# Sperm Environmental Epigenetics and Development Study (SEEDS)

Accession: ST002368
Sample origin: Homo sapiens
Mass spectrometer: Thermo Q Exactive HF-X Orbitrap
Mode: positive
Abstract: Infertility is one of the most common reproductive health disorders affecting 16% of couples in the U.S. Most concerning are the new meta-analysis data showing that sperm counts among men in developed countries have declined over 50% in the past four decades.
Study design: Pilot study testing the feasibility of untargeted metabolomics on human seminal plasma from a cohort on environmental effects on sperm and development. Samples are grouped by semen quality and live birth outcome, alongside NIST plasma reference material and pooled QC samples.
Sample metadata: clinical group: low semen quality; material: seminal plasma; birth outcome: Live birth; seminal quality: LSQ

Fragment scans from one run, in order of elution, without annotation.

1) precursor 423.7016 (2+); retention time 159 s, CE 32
strong (>30%): 159.077 129.102 141.066 187.071 262.139 102.055 240.134 84.081
medium (5-30%): 84.044 87.055 660.332 239.151 124.039 72.081

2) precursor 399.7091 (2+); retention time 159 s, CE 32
strong (>30%): 399.709 110.071
medium (5-30%): 129.102 195.086 147.077 130.050 84.045 84.081 216.136 290.162 102.054 167.093 308.172 391.199

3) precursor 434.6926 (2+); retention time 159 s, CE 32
strong (>30%): 434.693
medium (5-30%): 159.077 141.066 129.102 187.072 84.081 102.055 549.277 84.044 426.180 682.317 377.176 341.663 124.040

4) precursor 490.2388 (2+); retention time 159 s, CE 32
strong (>30%): 193.083 129.102 119.082 84.081 84.044 74.060 72.081 106.050 230.114 326.123 263.141 101.071 262.137 195.079

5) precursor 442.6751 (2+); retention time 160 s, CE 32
strong (>30%): 442.675 376.156
medium (5-30%): 385.162 376.654 283.123 84.081 434.166 274.612 283.618 320.622 358.637 367.644 349.641 265.606

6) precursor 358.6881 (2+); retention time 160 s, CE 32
strong (>30%): 340.140 84.044 110.072 336.681 172.072 141.066 129.103 102.055 159.077 87.055 84.081 187.073
medium (5-30%): 301.124 337.172

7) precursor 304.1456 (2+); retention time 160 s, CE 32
strong (>30%): 84.045 84.081 72.081 183.115 129.103 344.120 141.066 397.179 159.078 70.065
medium (5-30%): 398.092 129.067 335.111 110.072

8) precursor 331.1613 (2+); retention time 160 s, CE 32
strong (>30%): 183.113 84.045 102.055 129.102 72.081 496.255 367.211
medium (5-30%): 373.177 209.092 397.180 468.253 226.118 130.050 239.151

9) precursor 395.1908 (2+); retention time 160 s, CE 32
strong (>30%): 129.102 337.151 84.044 373.170 260.972 262.140 72.081 84.081 240.136
medium (5-30%): 226.078 242.962 390.199 355.159 102.055

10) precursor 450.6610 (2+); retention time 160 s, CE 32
strong (>30%): 450.660 384.143 84.081 129.103
medium (5-30%): 442.150 441.657 159.077 187.072 433.144 84.045 393.150 102.055 273.591 141.066

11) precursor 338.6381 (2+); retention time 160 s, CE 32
strong (>30%): 110.071 84.045 340.140 301.130 173.056 87.055
medium (5-30%): 358.149 127.050 273.135 102.055 284.126 487.194 76.039 298.115

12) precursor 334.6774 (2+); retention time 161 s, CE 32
strong (>30%): 110.071 334.677 156.077
medium (5-30%): 255.110 513.279 272.134 277.165 84.044 326.167 312.169 514.268 485.278 88.039 311.677

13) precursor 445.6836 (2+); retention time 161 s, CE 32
strong (>30%): 110.071 445.682 70.065 84.044 84.081 129.102
medium (5-30%): 260.125 101.071 868.366 86.097 83.060 437.184 102.055 111.074

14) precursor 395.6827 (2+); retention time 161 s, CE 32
strong (>30%): 129.102 72.081 84.045 373.173 337.151 262.140 355.161 240.134 84.081
medium (5-30%): 102.055 390.199 239.150 372.188 181.061

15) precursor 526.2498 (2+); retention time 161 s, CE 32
strong (>30%): 503.726 110.072
medium (5-30%): 504.226 129.103 526.245 84.081 159.076 430.204 195.088 494.719 84.044 504.725 167.093 276.154

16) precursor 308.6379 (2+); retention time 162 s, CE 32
strong (>30%): 70.065 291.157 116.071 130.086 84.081 70.029 218.869 210.112
medium (5-30%): 251.599 387.158 225.125 84.045 273.146 501.223

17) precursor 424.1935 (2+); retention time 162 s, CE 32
strong (>30%): 159.077 141.066 187.072 129.102 102.055 661.312 72.081
medium (5-30%): 262.140 84.044 124.039 240.134 84.081 239.151 373.174

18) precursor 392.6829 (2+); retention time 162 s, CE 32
strong (>30%): 392.683 110.071 156.077 335.169
medium (5-30%): 187.108 335.671 72.081 369.680 629.290 239.152 241.130
weak (<5%): 70.065 371.204 112.087

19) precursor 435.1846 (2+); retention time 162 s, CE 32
strong (>30%): 435.183 159.077 141.066
medium (5-30%): 129.102 102.055 187.072 683.299 324.078 84.044 124.039 342.151 84.081 550.263 568.269

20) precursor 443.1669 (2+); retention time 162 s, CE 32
strong (>30%): 443.167
medium (5-30%): 350.134 376.648 226.103 283.616 385.654 292.622 141.066 159.077 284.109 187.071 102.055 84.081 377.146

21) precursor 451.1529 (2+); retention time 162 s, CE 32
strong (>30%): 451.153 159.077 187.071 141.066 384.635
medium (5-30%): 84.081 442.148 129.102 84.044 102.055 358.120 124.040 433.143 442.644

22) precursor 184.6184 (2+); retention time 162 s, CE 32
strong (>30%): 166.050 156.077
medium (5-30%): 72.081 148.039 144.998 167.054 110.071 170.997 269.161
weak (<5%): 86.096 138.083 130.982 55.055 251.146

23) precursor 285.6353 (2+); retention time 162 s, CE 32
strong (>30%): 110.071 285.635 156.077
medium (5-30%): 70.065 387.198 415.194 241.130 262.633 60.056 112.087 267.109 258.157 249.099 84.045

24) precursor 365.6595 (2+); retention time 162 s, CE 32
strong (>30%): 70.065 116.071 70.029
medium (5-30%): 501.237 185.057 87.055 616.240 615.252 230.073 157.061 115.050 386.211 255.110 598.241

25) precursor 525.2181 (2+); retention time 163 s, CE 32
strong (>30%): 503.223 503.724 110.072
medium (5-30%): 84.081 129.102 159.077 195.088 494.216 429.698 84.045 270.108 470.233 502.725 266.162

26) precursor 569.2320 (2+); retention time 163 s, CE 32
strong (>30%): 110.071 569.229 209.141
medium (5-30%): 237.136 516.710 452.676 84.044 253.093 164.118 517.208 83.061 334.159 561.223 560.725

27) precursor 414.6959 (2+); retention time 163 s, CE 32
strong (>30%): 129.102 156.077 84.045 405.649 110.072 84.081 406.168 262.140 72.081
medium (5-30%): 406.672 102.055 396.149 240.137 159.077

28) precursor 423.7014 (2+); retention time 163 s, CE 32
strong (>30%): 159.076 141.066 129.102 187.071 102.055 661.314 72.081 84.044
medium (5-30%): 84.081 124.039 262.139 240.136 239.151 373.169

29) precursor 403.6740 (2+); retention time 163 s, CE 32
strong (>30%): 403.673
medium (5-30%): 335.146 110.071 346.159 187.108 647.300 156.077 784.352 84.081
weak (<5%): 669.321 239.151 178.059 648.301 532.279

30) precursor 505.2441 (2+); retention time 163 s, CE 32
strong (>30%): 483.249 483.752
medium (5-30%): 110.072 159.076 505.245 568.330 431.275 129.102 404.217 270.108 474.739 84.044
weak (<5%): 474.245 84.081

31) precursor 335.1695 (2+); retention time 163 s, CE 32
strong (>30%): 335.169 110.071 156.077
medium (5-30%): 72.081 239.150 312.167 514.265 486.267 256.175 385.222
weak (<5%): 241.130 312.670 357.226 326.166

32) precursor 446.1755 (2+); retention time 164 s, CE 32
strong (>30%): 446.177
medium (5-30%): 110.072 84.045 84.081 324.082 129.103 869.370 337.152 419.138 435.230 437.172 419.638 324.161 111.073

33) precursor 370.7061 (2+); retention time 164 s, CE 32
strong (>30%): 110.072 370.707 86.097
medium (5-30%): 129.102 84.081 266.124 155.094 314.164 87.055 296.649 249.099 348.198 132.103 305.154

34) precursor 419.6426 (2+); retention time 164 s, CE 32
strong (>30%): 110.072 419.646 156.077
medium (5-30%): 292.166 129.139 597.210 112.086 425.128 112.112 217.119 72.081 84.044 84.081 410.643

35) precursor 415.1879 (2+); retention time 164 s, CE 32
strong (>30%): 129.102 84.045 405.652 84.081 406.162 102.055
medium (5-30%): 350.137 406.672 159.077 72.081 348.137 141.066 284.105 240.137

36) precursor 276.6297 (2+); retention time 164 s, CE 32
strong (>30%): 230.139 258.134 228.123 86.097 212.129 200.129 132.102
medium (5-30%): 210.113 246.134 248.150 182.117 144.102 88.040 127.039

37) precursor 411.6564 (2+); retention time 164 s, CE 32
strong (>30%): 110.072 411.655
medium (5-30%): 84.045 72.081 156.078 302.801 209.141 88.040 111.075 60.045 84.081 390.120 229.270 68.447

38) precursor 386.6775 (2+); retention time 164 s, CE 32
strong (>30%): 129.102 72.081 84.045 355.160 373.176 84.081 262.139 110.072 337.150
medium (5-30%): 240.137 258.146 372.187 239.151 181.061

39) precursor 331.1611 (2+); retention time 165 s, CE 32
strong (>30%): 129.102 72.081 183.112 84.044 373.176 70.029 226.119 240.136 84.081 102.055
medium (5-30%): 262.142 390.200 397.182 239.149

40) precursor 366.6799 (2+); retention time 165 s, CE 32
strong (>30%): 159.077 141.066 84.045 187.071 546.295 102.055 110.072 72.081 129.102
medium (5-30%): 258.142 124.039 101.071 138.055 84.081

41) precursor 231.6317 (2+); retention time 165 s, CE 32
strong (>30%): 129.102 70.029 183.912 86.096 106.050 84.081 60.045
medium (5-30%): 347.230 217.953 226.119 188.924 213.922 198.124 244.128

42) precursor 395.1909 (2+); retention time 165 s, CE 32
strong (>30%): 129.102 72.081 337.150 373.172 84.044 262.140 240.134 355.161
medium (5-30%): 227.066 84.081 181.061 239.151 390.198 372.188

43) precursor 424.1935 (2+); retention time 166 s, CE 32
strong (>30%): 159.077 141.066 129.103 187.072 102.055 72.081 661.317
medium (5-30%): 84.045 262.140 240.132 84.081 124.039 373.171 101.071

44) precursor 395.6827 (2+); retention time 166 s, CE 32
strong (>30%): 129.102 72.081 337.151 373.172 84.044 240.134
medium (5-30%): 355.162 262.140 227.066 84.081 181.061 390.197 239.150 199.071

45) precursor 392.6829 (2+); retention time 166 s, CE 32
strong (>30%): 392.683 110.071 156.077
medium (5-30%): 335.169 187.109 72.081 241.131 239.149 112.087 129.102 335.673 383.672 629.292
weak (<5%): 371.205

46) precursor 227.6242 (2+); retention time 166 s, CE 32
strong (>30%): 183.912 156.077 124.040 182.118 269.161
medium (5-30%): 99.055 110.072 210.990 201.923 86.097 213.923 230.000 210.597 181.060

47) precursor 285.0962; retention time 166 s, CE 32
strong (>30%): 153.059 152.057

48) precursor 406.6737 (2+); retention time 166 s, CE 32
strong (>30%): 406.674 397.669 129.102 84.045
medium (5-30%): 398.169 102.055 72.081 227.066 84.081 240.134 101.071 355.162 239.151 262.139

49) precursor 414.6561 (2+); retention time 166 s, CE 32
strong (>30%): 405.652 414.656 348.138 406.150 339.134 339.627 226.103
medium (5-30%): 396.646 84.045 84.081 348.636 283.614 397.142 284.108

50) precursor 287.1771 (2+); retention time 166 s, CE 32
strong (>30%): 287.177 230.635
medium (5-30%): 86.096 84.044 70.065 231.136 221.630 175.119 222.657 248.648 112.087 166.114 222.124 102.055

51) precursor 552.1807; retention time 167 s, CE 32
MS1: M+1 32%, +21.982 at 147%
strong (>30%): 152.057
weak (<5%): 284.096 137.045 302.783 152.028

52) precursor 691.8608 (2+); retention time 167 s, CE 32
strong (>30%): 691.864
medium (5-30%): 129.102 1036.463 110.071 574.343 133.059 137.046 639.345 683.352 518.733

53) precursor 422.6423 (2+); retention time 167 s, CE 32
strong (>30%): 413.637 84.081 84.045 404.631 414.139 129.102 102.055 347.118 405.125 422.638 288.179
medium (5-30%): 287.680 409.079 72.081

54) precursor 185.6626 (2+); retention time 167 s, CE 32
strong (>30%): 112.112 158.118
medium (5-30%): 129.139 85.076 126.055 167.053 84.081 86.096 113.116 84.044 98.594 58.066 130.123 159.121

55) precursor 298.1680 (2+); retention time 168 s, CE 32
strong (>30%): 300.062 298.168
medium (5-30%): 573.347 282.052 281.051 301.060 442.251 284.031 283.034 400.229 574.351 115.087 266.019
weak (<5%): 70.065

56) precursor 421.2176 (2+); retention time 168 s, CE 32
strong (>30%): 287.177
medium (5-30%): 230.636 287.679 137.046
weak (<5%): 86.097 84.044 222.656 278.171 278.667 70.065 248.649 166.114 287.231 287.101

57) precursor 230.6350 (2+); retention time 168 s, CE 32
strong (>30%): 230.635 175.119 70.065 84.044 192.106
medium (5-30%): 221.630 166.114 112.087 222.123 154.061 213.117 304.161 209.092 269.125

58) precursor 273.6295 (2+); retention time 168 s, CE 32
strong (>30%): 121.029 130.050 167.034 84.044 129.102 118.086 197.043 258.903 72.081 202.912
medium (5-30%): 179.034 214.071 177.593 226.080

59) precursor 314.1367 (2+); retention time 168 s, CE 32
strong (>30%): 70.065 305.132 112.087 239.602 262.606 248.589 234.591 225.587 300.061 312.076 340.069 288.204 268.136 200.115

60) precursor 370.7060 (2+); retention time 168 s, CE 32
strong (>30%): 242.186 129.139 112.112 213.207 85.076
medium (5-30%): 158.117 110.072 243.189 370.703 84.081
weak (<5%): 214.210 86.096 72.081 130.142
